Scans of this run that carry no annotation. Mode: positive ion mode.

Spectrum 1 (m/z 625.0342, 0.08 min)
strong (>30%): 622.0287
medium (5-30%): 623.0319 540.0059
weak (<5%): 558.0166 477.9883 475.9929 455.9861 393.9688

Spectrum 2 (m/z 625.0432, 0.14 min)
strong (>30%): 622.0287
medium (5-30%): 623.0317 540.0060
weak (<5%): 558.0150 477.9893 475.9944 455.9870 393.9694

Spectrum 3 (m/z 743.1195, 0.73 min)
strong (>30%): 622.0292
medium (5-30%): 623.0311 122.0937 105.0685
weak (<5%): 624.0263 540.0066 123.0973 106.0741

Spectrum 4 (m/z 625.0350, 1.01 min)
strong (>30%): 622.0284
medium (5-30%): 623.0321 540.0055
weak (<5%): 558.0167 477.9885 475.9927 455.9869 393.9689

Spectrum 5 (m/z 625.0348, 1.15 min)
strong (>30%): 622.0286
medium (5-30%): 623.0320 540.0052
weak (<5%): 558.0161 477.9886 475.9945 455.9869 393.9709

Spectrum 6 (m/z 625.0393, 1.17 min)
strong (>30%): 622.0289
medium (5-30%): 623.0316 540.0062
weak (<5%): 558.0168 477.9892 455.9869 393.9695

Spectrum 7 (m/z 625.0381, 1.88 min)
strong (>30%): 622.0293
medium (5-30%): 623.0321 540.0062
weak (<5%): 558.0158 477.9883 475.9925 455.9872 393.9697

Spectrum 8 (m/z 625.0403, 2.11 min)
strong (>30%): 622.0284
medium (5-30%): 623.0317 540.0063 477.9894
weak (<5%): 558.0164 475.9926 455.9877 393.9688

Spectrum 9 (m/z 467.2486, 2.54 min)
strong (>30%): 467.2495
medium (5-30%): 425.2375 424.2711 423.2659 380.2170 379.2710 362.2040 318.2153 252.1700 191.1161
weak (<5%): 426.2431 363.2042 193.1324 129.1010

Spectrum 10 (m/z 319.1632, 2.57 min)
strong (>30%): 319.1639 219.1108
medium (5-30%): 220.1129 119.0579
weak (<5%): 146.0594 120.0630

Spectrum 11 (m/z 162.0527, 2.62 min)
strong (>30%): 162.0535 144.0431 116.0484
medium (5-30%): 145.0488 89.0389
weak (<5%): 134.0595 117.0534

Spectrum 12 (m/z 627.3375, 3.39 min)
strong (>30%): 624.0364
medium (5-30%): 625.0361 542.0161 479.9921 455.2042 353.2266 229.1508 217.1173 116.0691
weak (<5%): 610.2202 226.1182 84.0789

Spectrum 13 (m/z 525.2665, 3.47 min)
strong (>30%): 525.2648 239.1362 196.1280 194.1163
medium (5-30%): 466.2178 465.2310 397.2226 396.2207 379.1940 361.1838 358.1743 336.1909 333.1922 211.1425

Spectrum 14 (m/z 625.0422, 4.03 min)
strong (>30%): 622.0287
medium (5-30%): 623.0320 540.0063
weak (<5%): 558.0155 477.9874 475.9918 455.9882 415.9724 393.9697

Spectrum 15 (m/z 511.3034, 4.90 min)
strong (>30%): 511.3016
medium (5-30%): 509.2922

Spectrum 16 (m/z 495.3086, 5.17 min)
strong (>30%): 495.3071

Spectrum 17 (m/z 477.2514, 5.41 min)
strong (>30%): 450.2584 449.2573 432.2500 431.2466
medium (5-30%): 453.2573 451.2650 413.2364 396.2237 395.2244
weak (<5%): 415.2426 414.2475

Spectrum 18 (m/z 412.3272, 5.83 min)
strong (>30%): 119.0838
medium (5-30%): 177.1134 135.0782 133.0825 120.0882 107.0835 89.0598
weak (<5%): 119.0575 111.0452 91.0518

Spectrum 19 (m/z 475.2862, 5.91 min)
strong (>30%): 475.2873
medium (5-30%): 417.2816
weak (<5%): 418.2828

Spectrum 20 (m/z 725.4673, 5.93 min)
strong (>30%): 725.4675
weak (<5%): 725.3941

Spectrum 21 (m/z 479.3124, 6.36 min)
strong (>30%): 479.3131
medium (5-30%): 405.1564
weak (<5%): 387.1477 173.1297

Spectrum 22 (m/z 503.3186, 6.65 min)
strong (>30%): 503.3188
medium (5-30%): 445.3120
weak (<5%): 501.2934 446.3214

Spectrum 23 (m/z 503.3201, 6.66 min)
strong (>30%): 503.3187
medium (5-30%): 446.3227 445.3148
weak (<5%): 501.3035 447.3165

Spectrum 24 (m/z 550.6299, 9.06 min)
strong (>30%): 550.6297

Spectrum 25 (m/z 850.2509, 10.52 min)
strong (>30%): 359.0284 355.0692
medium (5-30%): 429.0878 416.0367 372.0973 371.1041 357.0671 356.0640 341.0099 299.0582 285.0094 281.0486 266.9956 223.0610

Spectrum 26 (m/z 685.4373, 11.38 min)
strong (>30%): 685.4363
weak (<5%): 559.5169

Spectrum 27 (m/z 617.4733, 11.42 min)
strong (>30%): 560.5242 559.5190
medium (5-30%): 561.5236 558.0244 540.0062 477.9931 475.9927 455.9913 415.9693 393.9702 351.9575 289.9371
weak (<5%): 353.9584 267.9383

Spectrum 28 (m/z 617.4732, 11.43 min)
strong (>30%): 560.5202 559.5166 540.0073
medium (5-30%): 615.5764 561.5154 558.0327 558.0009 477.9780 475.9952 413.9745
weak (<5%): 457.9901 455.9902 416.9601

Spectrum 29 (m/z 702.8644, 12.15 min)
strong (>30%): 226.9494
medium (5-30%): 362.9237 158.9625
weak (<5%): 430.9126 294.9375 227.9501 90.9760

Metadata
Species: Mus musculus
Instrument: maXis
Study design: Mice expressing Cre in ChAT or TH neurons were given DREADD stimulation or control injections, and fecal pellets (before and after injection) and cecal content were profiled by metabolomics. The design compares activated versus control mice, across time and gut site.
Sample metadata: extract: 50% methanol; method: C18 UHPLC maXis positive; time: post-injection day 9; genotype: TH-Cre; treatment: control (no stimulation); material: fecal pellet; latitude and longitude as deposited: 34.15 N, 118.14 W
Project: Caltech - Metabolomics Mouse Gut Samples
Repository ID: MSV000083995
